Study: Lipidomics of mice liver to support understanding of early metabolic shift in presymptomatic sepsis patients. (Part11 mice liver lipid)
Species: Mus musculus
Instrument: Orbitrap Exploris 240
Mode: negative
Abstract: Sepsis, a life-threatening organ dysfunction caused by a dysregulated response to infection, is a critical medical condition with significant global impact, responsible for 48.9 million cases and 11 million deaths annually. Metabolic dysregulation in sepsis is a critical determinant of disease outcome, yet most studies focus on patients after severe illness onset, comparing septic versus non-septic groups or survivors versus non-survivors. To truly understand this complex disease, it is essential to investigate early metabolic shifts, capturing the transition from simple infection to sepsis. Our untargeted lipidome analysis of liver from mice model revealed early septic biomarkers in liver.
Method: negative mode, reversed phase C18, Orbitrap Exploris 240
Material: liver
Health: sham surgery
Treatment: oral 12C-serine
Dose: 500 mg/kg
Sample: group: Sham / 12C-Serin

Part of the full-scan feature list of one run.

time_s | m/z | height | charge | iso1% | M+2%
446 | 239.903 | 1.1e5 | - | - | -
446 | 221.842 | 1.0e5 | - | - | -
446 | 512.167 | 9.8e4 | - | - | -
446 | 229.874 | 9.4e4 | - | - | -
446 | 522.195 | 9.1e4 | - | - | -
446 | 217.866 | 7.6e4 | - | - | -
446 | 207.837 | 7.4e4 | - | - | -
446 | 999.517 | 6.6e4 | - | - | -
446 | 1039.506 | 6.6e4 | - | - | -
446 | 229.921 | 6.1e4 | - | - | -
446 | 271.921 | 5.7e4 | - | - | -
446 | 712.499 | 5.7e4 | - | - | -
446 | 1134.481 | 4.7e4 | - | - | -
446 | 318.937 | 4.7e4 | - | - | -
447 | 972.501 | 1.3e5 | - | - | -
447 | 911.536 | 1.1e5 | 1 | 83 | -
447 | 1048.440 | 1.0e5 | - | - | -
447 | 877.477 | 8.8e4 | - | - | -
447 | 1018.488 | 7.4e4 | - | - | -
447 | 1034.541 | 5.3e4 | - | - | -
448 | 925.501 | 1.9e5 | 1 | 43 | -
448 | 869.565 | 1.8e5 | - | - | -
448 | 886.491 | 1.7e5 | - | - | -
448 | 833.512 | 1.5e5 | - | - | -
448 | 1014.551 | 8.7e4 | - | - | -
448 | 1054.455 | 8.1e4 | - | - | -
448 | 1043.500 | 7.2e4 | - | - | -
448 | 293.177 | 4.8e4 | - | - | -
448 | 937.543 | 1.5e5 | - | - | -
448 | 902.504 | 1.4e5 | 1 | 67 | -
448 | 872.487 | 1.3e5 | 1 | 86 | -
448 | 936.457 | 7.4e4 | - | - | -
448 | 1116.425 | 7.1e4 | - | - | -
448 | 495.245 | 5.3e4 | - | - | -
449 | 570.465 | 1.5e5 | 1 | 41 | -
449 | 934.459 | 7.2e4 | - | - | -
449 | 998.506 | 5.7e4 | - | - | -
449 | 923.506 | 1.0e5 | - | - | -
451 | 813.537 | 1.3e5 | - | - | -
451 | 313.078 | 8.9e4 | - | - | -
451 | 938.476 | 7.2e4 | - | - | -
452 | 810.478 | 8.8e4 | - | - | -
453 | 711.497 | 7.6e4 | - | - | -
453 | 834.566 | 1.2e5 | - | - | -
453 | 200.637 | 1.1e5 | - | - | -
454 | 200.644 | 2.0e5 | - | - | -
454 | 989.494 | 1.2e5 | - | - | -
454 | 200.894 | 1.0e5 | - | - | -
454 | 870.492 | 9.9e4 | - | - | -
455 | 201.071 | 2.1e5 | - | - | -
456 | 344.135 | 7.7e4 | - | - | -
457 | 743.541 | 1.4e5 | - | - | -
457 | 876.574 | 1.1e5 | - | - | -
457 | 837.545 | 9.8e4 | - | - | -
457 | 535.289 | 8.9e4 | - | - | -
457 | 293.177 | 5.2e4 | - | - | -
457 | 936.538 | 2.5e5 | - | - | -
458 | 948.491 | 1.7e5 | - | - | -
458 | 1063.480 | 1.7e5 | 1 | 41 | -
458 | 985.529 | 9.4e4 | - | - | -
458 | 417.207 | 8.7e4 | - | - | -
458 | 939.480 | 8.5e4 | - | - | -
459 | 993.485 | 2.4e5 | 1 | 53 | -
459 | 1007.536 | 2.3e5 | 1 | 71 | -
459 | 836.545 | 1.5e5 | - | - | -
459 | 465.247 | 1.3e5 | - | - | -
459 | 239.060 | 1.2e5 | - | - | -
459 | 952.492 | 1.2e5 | 1 | 64 | -
459 | 851.563 | 1.1e5 | - | - | -
459 | 1061.476 | 1.1e5 | - | - | -
459 | 522.195 | 1.0e5 | - | - | -
459 | 947.495 | 7.8e4 | - | - | -
459 | 954.509 | 1.9e5 | 1 | 59 | -
459 | 300.013 | 6.7e4 | - | - | -
459 | 1192.435 | 6.5e4 | - | - | -
459 | 203.978 | 5.6e4 | - | - | -
460 | 922.496 | 2.5e5 | 1 | 68 | -
460 | 347.020 | 6.9e4 | - | - | -
460 | 1074.445 | 6.9e4 | - | - | -
460 | 507.294 | 6.0e4 | - | - | -
460 | 1022.497 | 6.0e4 | - | - | -
460 | 1080.459 | 4.9e4 | - | - | -
461 | 990.482 | 1.6e5 | 1 | 53 | 40
461 | 1130.463 | 1.6e5 | 1 | 60 | -
461 | 1032.532 | 1.5e5 | 1 | 46 | -
461 | 1006.522 | 1.5e5 | - | - | -
461 | 949.505 | 1.1e5 | - | - | -
461 | 565.281 | 8.6e4 | - | - | -
461 | 318.023 | 7.4e4 | - | - | -
461 | 1085.477 | 6.6e4 | 1 | 92 | -
461 | 1016.481 | 1.2e5 | 1 | 85 | -
461 | 1006.460 | 8.8e4 | - | - | -
461 | 1136.483 | 8.1e4 | 1 | 41 | -
461 | 944.489 | 7.6e4 | 1 | 64 | 64
461 | 271.921 | 7.4e4 | - | - | -
461 | 1058.468 | 7.2e4 | 1 | 77 | -
461 | 1019.485 | 6.4e4 | - | - | -
461 | 1146.443 | 5.5e4 | - | - | -
461 | 593.122 | 4.9e4 | - | - | -
462 | 894.547 | 1.1e5 | - | - | -
463 | 928.505 | 1.1e5 | - | - | -
463 | 776.544 | 7.9e4 | - | - | -
463 | 1198.453 | 7.8e4 | - | - | -
463 | 1048.506 | 6.1e4 | - | - | -
463 | 222.985 | 6.1e4 | - | - | -
463 | 1047.501 | 5.8e4 | - | - | -
463 | 225.002 | 5.3e4 | - | - | -
463 | 204.974 | 2.0e5 | - | - | -
463 | 254.957 | 1.1e5 | - | - | -
463 | 222.028 | 8.8e4 | - | - | -
463 | 258.952 | 6.4e4 | - | - | -
463 | 231.917 | 5.0e4 | - | - | -
463 | 543.223 | 4.8e4 | - | - | -
464 | 820.549 | 2.5e5 | - | - | -
464 | 252.997 | 2.4e5 | - | - | -
464 | 208.977 | 1.2e5 | - | - | -
464 | 1156.478 | 1.2e5 | 1 | 36 | -
464 | 1095.510 | 9.9e4 | - | - | -
464 | 956.520 | 8.6e4 | 1 | 44 | -
464 | 495.244 | 7.5e4 | - | - | -
464 | 440.888 | 7.4e4 | - | - | -
464 | 310.931 | 7.0e4 | - | - | -
464 | 977.509 | 6.6e4 | - | - | -
464 | 1042.494 | 6.4e4 | - | - | -
464 | 261.892 | 6.3e4 | - | - | -
464 | 294.885 | 5.8e4 | - | - | -
464 | 226.966 | 5.5e4 | - | - | -
464 | 299.919 | 5.5e4 | - | - | -
464 | 263.889 | 5.1e4 | - | - | -
465 | 1072.511 | 6.5e4 | - | - | -
465 | 1088.491 | 1.3e5 | - | - | -
465 | 980.522 | 1.1e5 | 1 | 63 | -
465 | 1033.547 | 9.7e4 | - | - | -
465 | 1090.495 | 6.0e4 | - | - | -
465 | 1015.508 | 5.1e4 | - | - | -
466 | 942.556 | 1.5e5 | - | - | -
466 | 913.545 | 1.4e5 | - | - | -
466 | 821.549 | 1.1e5 | 1 | 34 | -
466 | 211.949 | 7.8e4 | - | - | -
466 | 768.555 | 7.5e4 | - | - | -
466 | 842.550 | 6.3e4 | - | - | -
466 | 1087.487 | 6.2e4 | - | - | -
467 | 786.529 | 2.2e5 | 1 | 49 | -
467 | 965.549 | 1.9e5 | - | - | -
467 | 1497.071 | 1.3e5 | 1 | 43 | -
467 | 962.553 | 9.3e4 | 1 | 56 | -
467 | 1094.507 | 1.7e5 | - | - | -
467 | 948.505 | 1.4e5 | - | - | -
467 | 990.551 | 1.0e5 | 1 | 53 | -
467 | 1010.544 | 8.7e4 | 1 | 47 | -
467 | 711.496 | 7.7e4 | 1 | 47 | -
467 | 1089.494 | 6.5e4 | - | - | -
467 | 761.581 | 6.0e4 | - | - | -
467 | 889.534 | 5.5e4 | - | - | -
467 | 752.522 | 5.1e4 | - | - | -
467 | 961.541 | 5.1e4 | - | - | -
468 | 1034.551 | 6.6e4 | - | - | -
468 | 845.565 | 1.8e5 | 1 | 68 | -
468 | 1496.069 | 1.3e5 | - | - | -
468 | 942.469 | 1.3e5 | - | - | -
468 | 966.553 | 9.2e4 | - | - | -
468 | 921.479 | 8.3e4 | - | - | -
468 | 797.535 | 6.9e4 | - | - | -
468 | 580.494 | 6.0e4 | - | - | -
469 | 912.536 | 1.8e5 | - | - | -
469 | 739.598 | 1.6e5 | - | - | -
469 | 925.440 | 1.0e5 | - | - | -
469 | 888.438 | 8.6e4 | - | - | -
469 | 942.408 | 8.1e4 | - | - | -
469 | 740.558 | 7.9e4 | - | - | -
469 | 940.477 | 6.7e4 | - | - | -
469 | 978.506 | 5.1e4 | - | - | -
470 | 870.472 | 2.4e5 | - | - | -
470 | 901.486 | 2.4e5 | - | - | -
470 | 853.493 | 1.5e5 | - | - | -
470 | 926.429 | 1.2e5 | - | - | -
470 | 976.509 | 8.2e4 | - | - | -
470 | 944.558 | 6.2e4 | - | - | -
470 | 801.503 | 1.2e5 | - | - | -
470 | 838.431 | 9.3e4 | - | - | -
470 | 974.506 | 6.7e4 | - | - | -
470 | 969.473 | 6.7e4 | - | - | -
470 | 1058.539 | 6.7e4 | - | - | -
470 | 1044.496 | 6.4e4 | - | - | -
471 | 343.994 | 2.0e5 | - | - | -
471 | 886.440 | 1.6e5 | 1 | 73 | -
471 | 203.082 | 1.5e5 | - | - | -
471 | 739.578 | 1.3e5 | - | - | -
471 | 864.454 | 1.1e5 | - | - | -
471 | 943.479 | 9.8e4 | - | - | -
471 | 1072.428 | 8.0e4 | - | - | -
471 | 1134.399 | 7.8e4 | - | - | -
471 | 982.444 | 7.4e4 | - | - | -
471 | 894.429 | 6.4e4 | - | - | -
471 | 922.479 | 6.1e4 | - | - | -
471 | 493.362 | 5.3e4 | - | - | -
472 | 858.452 | 2.3e5 | 1 | 43 | -
472 | 773.533 | 2.0e5 | 1 | 49 | -
472 | 873.490 | 1.6e5 | - | - | -
472 | 881.541 | 1.3e5 | 1 | 49 | -
